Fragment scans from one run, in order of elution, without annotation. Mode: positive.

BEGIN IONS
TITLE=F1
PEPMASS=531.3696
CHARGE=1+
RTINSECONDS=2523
97.101 68
109.101 90
137.131 55
149.060 47
151.147 70
264.914 100
283.264 53
312.320 76
317.136 46
317.659 44
END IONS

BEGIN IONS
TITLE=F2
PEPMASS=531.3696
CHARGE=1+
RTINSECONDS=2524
387.278 8
417.363 10
457.313 12
471.379 25
473.477 20
475.334 11
495.437 20
513.466 100
514.527 19
522.375 12
END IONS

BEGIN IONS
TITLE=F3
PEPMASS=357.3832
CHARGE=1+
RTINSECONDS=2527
227.165 7
245.234 36
269.211 7
283.183 5
297.226 10
301.317 11
312.351 100
313.245 5
339.257 74
340.183 21
END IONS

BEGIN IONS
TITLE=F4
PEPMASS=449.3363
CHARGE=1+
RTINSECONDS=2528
165.063 9
365.346 4
389.287 8
391.430 7
393.469 7
403.459 6
417.508 6
431.434 100
432.424 15
433.231 7
END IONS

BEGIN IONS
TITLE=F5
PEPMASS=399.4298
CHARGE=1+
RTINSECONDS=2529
101.060 40
111.044 87
129.054 76
199.072 100
213.053 19
231.174 72
299.162 23
338.378 14
339.378 18
381.389 16
END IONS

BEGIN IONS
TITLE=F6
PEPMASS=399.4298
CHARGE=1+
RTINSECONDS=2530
129.021 14
199.137 12
231.265 24
255.156 100
273.234 27
299.260 83
311.388 7
353.367 8
381.318 34
382.406 8
END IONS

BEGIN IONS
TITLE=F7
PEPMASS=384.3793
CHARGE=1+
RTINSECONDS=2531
300.355 2
311.364 2
323.364 100
324.362 5
338.406 13
339.354 2
340.181 2
352.379 2
366.415 35
367.352 20
END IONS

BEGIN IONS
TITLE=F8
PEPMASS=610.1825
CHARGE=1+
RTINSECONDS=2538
149.044 15
221.084 24
239.094 16
281.051 12
285.009 26
299.061 21
355.069 100
400.984 11
415.036 10
418.994 7
END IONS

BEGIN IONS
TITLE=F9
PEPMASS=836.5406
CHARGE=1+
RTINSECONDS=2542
207.982 11
357.189 9
629.649 14
651.637 100
667.622 11
748.594 10
749.604 49
776.628 10
777.630 54
818.638 26
END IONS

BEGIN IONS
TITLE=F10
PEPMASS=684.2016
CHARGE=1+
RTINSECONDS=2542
149.044 32
221.084 34
225.042 29
239.094 21
285.009 23
299.061 19
341.017 52
355.069 58
359.028 100
429.087 27
END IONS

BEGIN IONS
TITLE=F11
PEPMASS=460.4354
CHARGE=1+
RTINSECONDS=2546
113.039 29
130.993 100
163.189 9
374.954 8
387.253 8
400.433 8
404.225 24
414.378 8
442.416 81
443.402 52
END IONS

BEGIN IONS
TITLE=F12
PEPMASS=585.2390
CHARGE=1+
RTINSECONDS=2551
211.176 17
340.018 13
371.342 2
525.379 2
526.369 1
527.476 2
529.496 1
566.587 10
568.111 100
568.840 3
END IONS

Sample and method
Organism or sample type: Homo sapiens
Instrument: LTQ Orbitrap Velos
Run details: method: lipidomics LC-MS/MS, HSST3 column, positive mode; time: 36 h; treatment: icMERS-CoV infection; material: primary lung fibroblasts
Dataset: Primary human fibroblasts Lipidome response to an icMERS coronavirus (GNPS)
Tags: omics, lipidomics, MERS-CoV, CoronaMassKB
